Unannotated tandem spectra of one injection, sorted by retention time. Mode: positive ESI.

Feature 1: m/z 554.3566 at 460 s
| m/z | rel. int. |
|---|---|
| 554.3566 | 100 |
| 525.3552 | 6 |
| 525.8538 | 4 |
| 447.2560 | 3 |
| 389.2137 | 2 |
| 505.3011 | 2 |
| 117.0973 | 2 |
| 331.1779 | 2 |
| 117.0602 | 2 |
| 518.3524 | 2 |
| 313.2756 | 1 |
| 175.1396 | 1 |
| 331.2143 | 1 |
| 313.2032 | 1 |

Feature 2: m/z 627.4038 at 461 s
| m/z | rel. int. |
|---|---|
| 627.4028 | 100 |
| 591.3925 | 23 |
| 131.0760 | 21 |
| 591.8911 | 13 |
| 592.3940 | 5 |
| 117.0973 | 4 |

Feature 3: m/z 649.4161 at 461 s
| m/z | rel. int. |
|---|---|
| 649.4178 | 100 |
| 613.4062 | 16 |
| 131.0754 | 13 |
| 613.9053 | 12 |
| 279.2341 | 4 |
| 614.4135 | 4 |
| 647.4402 | 3 |
| 175.1366 | 3 |
| 647.4036 | 3 |
| 280.2459 | 3 |
| 584.8926 | 3 |
| 103.0811 | 2 |
| 189.1135 | 2 |

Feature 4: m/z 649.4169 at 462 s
| m/z | rel. int. |
|---|---|
| 649.4147 | 100 |
| 335.2571 | 18 |
| 613.4123 | 9 |
| 613.9099 | 7 |
| 117.0968 | 5 |
| 336.2661 | 4 |
| 131.0771 | 4 |
| 647.4482 | 4 |
| 614.4138 | 4 |
| 279.2344 | 3 |
| 646.4041 | 2 |
| 175.1445 | 2 |
| 389.2494 | 2 |

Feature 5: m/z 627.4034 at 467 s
| m/z | rel. int. |
|---|---|
| 627.4028 | 100 |
| 117.0976 | 3 |
| 598.4011 | 3 |
| 175.1369 | 3 |
| 598.9024 | 3 |
| 361.1882 | 2 |
| 419.2289 | 2 |
| 535.3125 | 1 |
| 103.0446 | 1 |
| 317.1833 | 1 |
| 313.2039 | 1 |
| 131.0753 | 1 |
| 591.3895 | 1 |
| 593.3589 | 1 |

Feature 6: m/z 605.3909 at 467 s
| m/z | rel. int. |
|---|---|
| 605.3908 | 100 |
| 165.0962 | 19 |
| 117.0958 | 4 |
| 175.1404 | 3 |
| 166.0999 | 3 |
| 576.3930 | 3 |
| 431.3897 | 2 |
| 603.4077 | 2 |
| 157.1282 | 2 |
| 108.0926 | 2 |
| 569.3790 | 2 |
| 313.2035 | 2 |
| 576.8922 | 2 |
| 569.8765 | 2 |

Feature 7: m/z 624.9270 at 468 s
| m/z | rel. int. |
|---|---|
| 622.0323 | 100 |
| 621.4112 | 25 |
| 175.1377 | 20 |
| 623.0351 | 18 |
| 117.0956 | 15 |
| 535.3069 | 15 |
| 593.3487 | 12 |
| 598.3956 | 12 |
| 622.4221 | 11 |
| 540.0065 | 11 |
| 103.0446 | 10 |
| 233.1814 | 10 |
| 389.2579 | 9 |
| 419.2264 | 9 |

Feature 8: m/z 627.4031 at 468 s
| m/z | rel. int. |
|---|---|
| 627.4025 | 100 |
| 117.0959 | 5 |
| 175.1375 | 4 |
| 419.2289 | 3 |
| 598.4019 | 3 |
| 477.2636 | 2 |
| 313.2010 | 2 |
| 598.9045 | 2 |
| 625.2957 | 2 |
| 389.2483 | 2 |
| 103.0445 | 1 |
| 233.1762 | 1 |
| 535.3054 | 1 |
| 317.1809 | 1 |

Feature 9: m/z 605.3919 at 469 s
| m/z | rel. int. |
|---|---|
| 605.3905 | 100 |
| 165.0952 | 12 |
| 117.0974 | 4 |
| 175.1388 | 3 |
| 576.3909 | 2 |
| 375.2024 | 2 |
| 576.8952 | 2 |
| 491.2833 | 2 |
| 433.2451 | 2 |
| 603.4182 | 2 |
| 549.3322 | 1 |
| 447.2924 | 1 |
| 603.3275 | 1 |
| 186.1290 | 1 |

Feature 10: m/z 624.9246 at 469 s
| m/z | rel. int. |
|---|---|
| 622.0289 | 100 |
| 621.4122 | 27 |
| 623.0314 | 19 |
| 621.9150 | 14 |
| 593.3460 | 13 |
| 535.3058 | 12 |
| 175.1358 | 12 |
| 598.4034 | 12 |
| 540.0039 | 11 |
| 117.0966 | 11 |
| 598.9004 | 9 |
| 157.1099 | 9 |
| 233.1775 | 9 |
| 361.1860 | 8 |

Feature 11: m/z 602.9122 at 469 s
| m/z | rel. int. |
|---|---|
| 165.0938 | 100 |
| 117.0946 | 55 |
| 103.0458 | 51 |
| 576.3884 | 50 |
| 375.1998 | 44 |
| 175.1377 | 42 |
| 549.3247 | 34 |
| 433.2420 | 29 |
| 491.2852 | 25 |
| 576.8962 | 25 |
| 459.2544 | 25 |
| 233.1798 | 21 |
| 487.3229 | 20 |
| 569.3766 | 20 |

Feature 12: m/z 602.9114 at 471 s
| m/z | rel. int. |
|---|---|
| 165.0948 | 100 |
| 599.4131 | 68 |
| 576.3870 | 59 |
| 375.2105 | 57 |
| 433.2479 | 55 |
| 175.1361 | 50 |
| 601.3604 | 49 |
| 157.1121 | 48 |
| 255.1662 | 47 |
| 117.0986 | 43 |
| 99.0854 | 42 |
| 549.3218 | 36 |
| 323.1986 | 35 |
| 491.2841 | 35 |

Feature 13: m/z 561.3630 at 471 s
| m/z | rel. int. |
|---|---|
| 561.3642 | 100 |
| 525.3527 | 49 |
| 525.8530 | 25 |
| 558.3580 | 18 |
| 131.0759 | 11 |
| 526.3614 | 9 |
| 558.6932 | 7 |
| 559.3796 | 7 |
| 558.0135 | 6 |
| 559.3105 | 4 |

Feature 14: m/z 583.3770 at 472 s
| m/z | rel. int. |
|---|---|
| 583.3778 | 100 |
| 117.0960 | 6 |
| 554.8720 | 5 |
| 554.3688 | 4 |
| 505.2958 | 3 |
| 145.0919 | 3 |
| 447.2610 | 2 |
| 331.2117 | 2 |
| 389.2198 | 2 |
| 339.2883 | 2 |
| 175.1377 | 2 |
| 389.2525 | 2 |
| 331.1815 | 1 |
| 555.8946 | 1 |

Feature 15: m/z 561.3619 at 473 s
| m/z | rel. int. |
|---|---|
| 561.3643 | 100 |
| 525.3544 | 33 |
| 558.6880 | 24 |
| 525.8513 | 20 |
| 558.3582 | 15 |
| 558.0197 | 13 |
| 559.3838 | 10 |
| 131.0774 | 9 |
| 559.0179 | 8 |
| 526.3640 | 6 |
| 108.0871 | 6 |
| 117.0982 | 6 |

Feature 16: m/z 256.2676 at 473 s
| m/z | rel. int. |
|---|---|
| 256.2675 | 100 |
| 88.0820 | 10 |
| 144.1456 | 4 |
| 116.1134 | 4 |
| 102.0962 | 3 |
| 74.0660 | 3 |

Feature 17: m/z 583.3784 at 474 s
| m/z | rel. int. |
|---|---|
| 583.3775 | 100 |
| 554.3697 | 6 |
| 145.0910 | 3 |
| 505.3028 | 3 |
| 554.8732 | 3 |
| 175.1401 | 3 |
| 117.0625 | 2 |
| 339.2983 | 2 |
| 117.0973 | 2 |
| 389.2141 | 2 |
| 563.3425 | 2 |
| 340.2971 | 2 |
| 389.2545 | 2 |
| 131.0816 | 1 |

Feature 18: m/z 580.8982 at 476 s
| m/z | rel. int. |
|---|---|
| 554.8774 | 100 |
| 145.0911 | 84 |
| 339.2924 | 62 |
| 554.3754 | 58 |
| 389.2528 | 50 |
| 117.0939 | 44 |
| 547.3676 | 32 |
| 389.2177 | 32 |
| 175.1392 | 29 |
| 563.3368 | 29 |

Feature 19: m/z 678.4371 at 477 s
| m/z | rel. int. |
|---|---|
| 678.4357 | 100 |
| 117.0965 | 6 |
| 175.1362 | 4 |
| 521.2901 | 3 |
| 637.3697 | 2 |
| 642.9263 | 2 |
| 579.3354 | 2 |
| 233.1780 | 2 |
| 649.4349 | 2 |
| 186.1266 | 2 |
| 157.1105 | 2 |
| 389.2537 | 1 |
| 675.4308 | 1 |
| 115.0805 | 1 |

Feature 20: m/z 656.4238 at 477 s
| m/z | rel. int. |
|---|---|
| 656.4241 | 100 |
| 117.0955 | 6 |
| 175.1356 | 4 |
| 108.0919 | 2 |
| 620.4121 | 2 |
| 103.0443 | 2 |
| 651.3849 | 2 |
| 535.3122 | 2 |
| 653.4031 | 2 |
| 596.3875 | 2 |
| 115.0814 | 2 |
| 627.9320 | 1 |
| 627.4217 | 1 |
| 654.7459 | 1 |

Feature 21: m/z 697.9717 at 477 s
| m/z | rel. int. |
|---|---|
| 694.4614 | 100 |
| 117.0953 | 43 |
| 694.9662 | 41 |
| 175.1375 | 35 |
| 695.4659 | 27 |
| 693.9633 | 20 |
| 565.3116 | 16 |
| 389.2509 | 15 |
| 87.0499 | 14 |
| 115.0849 | 13 |
| 391.2045 | 13 |
| 103.0438 | 13 |
| 157.1304 | 13 |
| 207.1289 | 12 |

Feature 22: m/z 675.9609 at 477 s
| m/z | rel. int. |
|---|---|
| 175.1377 | 100 |
| 117.0962 | 72 |
| 672.4447 | 71 |
| 405.2158 | 54 |
| 233.1792 | 47 |
| 649.4266 | 47 |
| 637.3778 | 40 |
| 672.9561 | 37 |
| 579.3332 | 33 |
| 103.0454 | 33 |
| 99.0893 | 31 |
| 108.0919 | 29 |
| 157.1077 | 28 |
| 347.1702 | 27 |

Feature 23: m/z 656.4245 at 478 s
| m/z | rel. int. |
|---|---|
| 656.4233 | 100 |
| 117.0961 | 5 |
| 175.1365 | 5 |
| 103.0432 | 2 |
| 651.3934 | 2 |
| 593.3506 | 2 |
| 419.2246 | 2 |
| 627.9198 | 2 |
| 99.0869 | 2 |
| 361.1903 | 2 |
| 627.4183 | 2 |
| 477.2684 | 2 |
| 233.1816 | 2 |
| 535.3108 | 2 |

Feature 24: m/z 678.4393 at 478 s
| m/z | rel. int. |
|---|---|
| 678.4362 | 100 |
| 117.0971 | 4 |
| 175.1378 | 3 |
| 637.3808 | 3 |
| 405.2104 | 2 |
| 233.1754 | 2 |
| 389.2543 | 2 |
| 157.1089 | 2 |
| 579.3350 | 2 |
| 649.4349 | 2 |
| 157.1289 | 2 |
| 675.4296 | 2 |
| 99.0860 | 2 |
| 331.2083 | 1 |

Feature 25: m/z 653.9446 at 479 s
| m/z | rel. int. |
|---|---|
| 117.0960 | 100 |
| 175.1358 | 59 |
| 419.2283 | 49 |
| 103.0445 | 42 |
| 593.3470 | 39 |
| 627.4194 | 36 |
| 157.1085 | 36 |
| 535.3079 | 34 |
| 186.1284 | 33 |
| 477.2740 | 32 |
| 650.9375 | 31 |
| 115.0809 | 30 |
| 650.4199 | 29 |
| 233.1794 | 27 |

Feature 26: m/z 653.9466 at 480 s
| m/z | rel. int. |
|---|---|
| 175.1379 | 100 |
| 117.0969 | 84 |
| 650.4391 | 70 |
| 233.1782 | 59 |
| 389.2551 | 56 |
| 477.2643 | 54 |
| 419.2215 | 49 |
| 535.3102 | 47 |
| 157.1273 | 46 |
| 103.0443 | 45 |
| 650.9321 | 45 |
| 313.2068 | 43 |
| 652.3940 | 41 |
| 361.1817 | 41 |

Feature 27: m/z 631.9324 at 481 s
| m/z | rel. int. |
|---|---|
| 117.0970 | 100 |
| 175.1382 | 78 |
| 375.1999 | 68 |
| 433.2452 | 56 |
| 491.2856 | 50 |
| 605.4162 | 43 |
| 607.3636 | 39 |
| 628.4256 | 35 |
| 389.2551 | 35 |
| 103.0453 | 34 |
| 115.0811 | 33 |
| 157.1253 | 32 |
| 629.4393 | 30 |
| 99.0860 | 29 |

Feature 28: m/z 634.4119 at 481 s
| m/z | rel. int. |
|---|---|
| 634.4134 | 100 |
| 117.0973 | 4 |
| 175.1382 | 3 |
| 605.4106 | 3 |
| 631.4549 | 3 |
| 375.2031 | 2 |
| 549.3292 | 2 |
| 389.2559 | 2 |
| 103.0442 | 2 |
| 433.2473 | 2 |
| 337.2368 | 2 |
| 313.2034 | 1 |
| 331.2120 | 1 |
| 605.9079 | 1 |

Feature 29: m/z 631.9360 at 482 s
| m/z | rel. int. |
|---|---|
| 117.0960 | 100 |
| 175.1382 | 75 |
| 628.4261 | 71 |
| 433.2389 | 51 |
| 605.4145 | 46 |
| 628.9290 | 44 |
| 375.2010 | 38 |
| 629.4353 | 38 |
| 233.1782 | 31 |
| 577.3890 | 31 |
| 491.2816 | 30 |
| 349.2107 | 30 |
| 549.3306 | 30 |
| 331.2145 | 29 |

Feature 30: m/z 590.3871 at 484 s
| m/z | rel. int. |
|---|---|
| 590.3879 | 100 |
| 554.8748 | 33 |
| 554.3731 | 32 |
| 411.3701 | 11 |
| 131.0766 | 10 |
| 555.3777 | 9 |
| 587.5487 | 8 |
| 588.5710 | 8 |
| 117.0937 | 6 |
| 277.2163 | 6 |
| 193.1235 | 5 |
| 103.0818 | 5 |
| 184.8942 | 5 |
| 533.0214 | 5 |

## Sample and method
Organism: Mus musculus
MS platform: impact
Preparation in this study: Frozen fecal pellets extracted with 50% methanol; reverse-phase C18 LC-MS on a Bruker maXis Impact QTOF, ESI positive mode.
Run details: extract: 50% methanol; infection phase: post; time: day 24 post-infection; material: feces; health: healthy; method: LC-MS C18 positive ESI, maXis Impact; latitude and longitude as deposited: 32.84 N, 117.26 W; treatment: uninfected control
Keywords: Chagas, fecal, Trypanosoma cruzi
Repository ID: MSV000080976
